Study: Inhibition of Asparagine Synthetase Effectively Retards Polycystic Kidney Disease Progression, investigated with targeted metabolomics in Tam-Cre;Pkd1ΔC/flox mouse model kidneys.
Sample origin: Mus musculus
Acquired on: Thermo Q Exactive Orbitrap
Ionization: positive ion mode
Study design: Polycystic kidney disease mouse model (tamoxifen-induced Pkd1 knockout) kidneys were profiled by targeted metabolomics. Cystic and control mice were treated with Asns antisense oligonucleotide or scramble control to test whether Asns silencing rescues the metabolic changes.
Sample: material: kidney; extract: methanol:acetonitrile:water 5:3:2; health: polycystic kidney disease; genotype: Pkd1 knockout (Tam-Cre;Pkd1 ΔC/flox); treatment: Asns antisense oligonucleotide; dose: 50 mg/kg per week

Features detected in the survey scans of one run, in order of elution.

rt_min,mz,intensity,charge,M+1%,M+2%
2.64,70.065,2.2e5,-,-,-
2.65,380.337,1.7e6,1,21,3
2.65,408.368,2.1e5,1,26,-
2.65,99.013,6.9e4,-,-,-
2.65,385.292,1.3e6,1,21,-
2.65,98.512,1.2e6,-,-,-
2.65,748.528,5.6e5,-,-,-
2.65,454.389,4.8e5,1,24,-
2.65,304.300,4.4e5,-,-,-
2.65,427.245,2.9e5,1,25,-
2.65,430.389,1.5e5,1,26,-
2.65,478.293,1.0e5,-,-,-
2.65,422.290,8.3e4,-,-,-
2.65,450.321,7.8e4,-,-,-
2.65,122.071,6.8e5,1,6,-
2.65,131.082,3.1e5,-,-,-
2.65,76.039,2.6e5,-,-,-
2.65,150.103,1.2e5,-,-,-
2.65,129.122,1.1e5,-,-,-
2.65,137.082,1.1e5,-,-,-
2.65,179.129,1.0e5,-,-,-
2.65,108.056,9.5e4,-,-,-
2.65,405.263,7.6e4,-,-,-
2.65,111.075,7.3e4,-,-,-
2.66,111.522,7.0e4,-,-,-
2.67,101.035,7.8e5,-,-,-
2.67,107.061,2.1e5,-,-,-
2.67,270.316,1.1e5,-,-,-
2.68,360.362,9.6e5,1,28,4
2.68,385.292,1.1e6,1,20,-
2.68,363.311,3.5e5,-,-,-
2.68,381.340,2.6e5,-,-,-
2.68,818.568,7.7e4,-,-,-
2.69,98.512,1.1e6,-,-,-
2.70,341.266,1.2e6,1,20,-
2.70,336.311,9.5e5,1,19,-
2.70,319.284,5.2e5,1,19,-
2.70,364.342,1.6e5,-,-,-
2.70,362.327,9.7e4,-,-,-
2.70,140.118,1.6e5,-,-,-
2.71,297.240,1.0e5,-,-,-
2.71,702.537,1.3e5,1,49,-
2.72,658.510,3.2e5,1,40,13
2.72,194.140,1.4e5,-,-,-
2.72,192.124,1.4e5,-,-,-
2.72,190.109,1.3e5,-,-,-
2.73,663.466,9.5e4,-,-,-
2.73,614.484,7.6e5,1,36,7
2.73,427.245,1.1e5,-,-,-
2.73,216.151,7.4e4,-,-,-
2.74,110.071,1.2e6,-,-,-
2.74,151.098,3.0e5,-,-,-
2.74,100.063,2.2e5,-,-,-
2.74,619.439,1.8e5,1,36,-
2.74,121.064,1.2e5,-,-,-
2.74,87.092,1.5e6,1,3,-
2.74,128.118,1.2e6,-,-,-
2.74,126.103,1.0e6,-,-,-
2.74,111.092,9.4e5,-,-,-
2.74,99.092,4.0e5,-,-,-
2.74,70.065,3.1e5,-,-,-
2.74,113.107,3.0e5,-,-,-
2.74,131.082,2.2e5,-,-,-
2.74,125.107,2.0e5,-,-,-
2.74,101.108,1.4e5,-,-,-
2.74,103.087,1.2e5,-,-,-
2.74,142.134,8.4e4,-,-,-
2.74,139.123,7.0e4,-,-,-
2.74,469.313,7.5e4,-,-,-
2.75,368.425,8.1e4,-,-,-
2.76,531.387,7.9e5,1,27,5
2.76,575.413,4.0e5,1,33,8
2.76,749.531,2.7e5,-,-,-
2.76,547.361,9.3e4,-,-,-
2.76,300.290,7.5e4,-,-,-
2.76,591.387,7.1e4,-,-,-
2.76,554.463,7.0e4,-,-,-
2.76,98.512,1.1e6,-,-,-
2.76,484.411,1.6e5,-,-,-
2.77,316.230,1.1e5,-,-,-
2.78,487.361,1.2e6,1,27,5
2.78,510.436,1.3e5,-,-,-
2.78,466.410,2.2e5,1,27,-
2.78,830.567,1.5e5,-,-,-
2.78,239.149,9.4e4,-,-,-
2.78,770.510,7.3e4,-,-,-
2.79,377.326,7.2e5,1,20,-
2.79,422.384,3.1e5,1,26,-
2.79,342.278,1.8e5,2,45,-
2.79,195.123,1.6e5,-,-,-
2.79,421.352,1.5e5,-,-,-
2.79,351.283,9.8e4,-,-,-
2.79,425.287,1.0e6,1,24,-
2.79,420.332,7.5e5,1,21,-
2.79,448.363,1.3e5,-,-,-
2.79,149.095,9.1e4,-,-,-
2.79,503.335,8.4e4,-,-,-
2.79,446.348,7.0e4,-,-,-
2.79,403.305,7.0e4,-,-,-
2.79,378.358,1.8e5,1,21,-
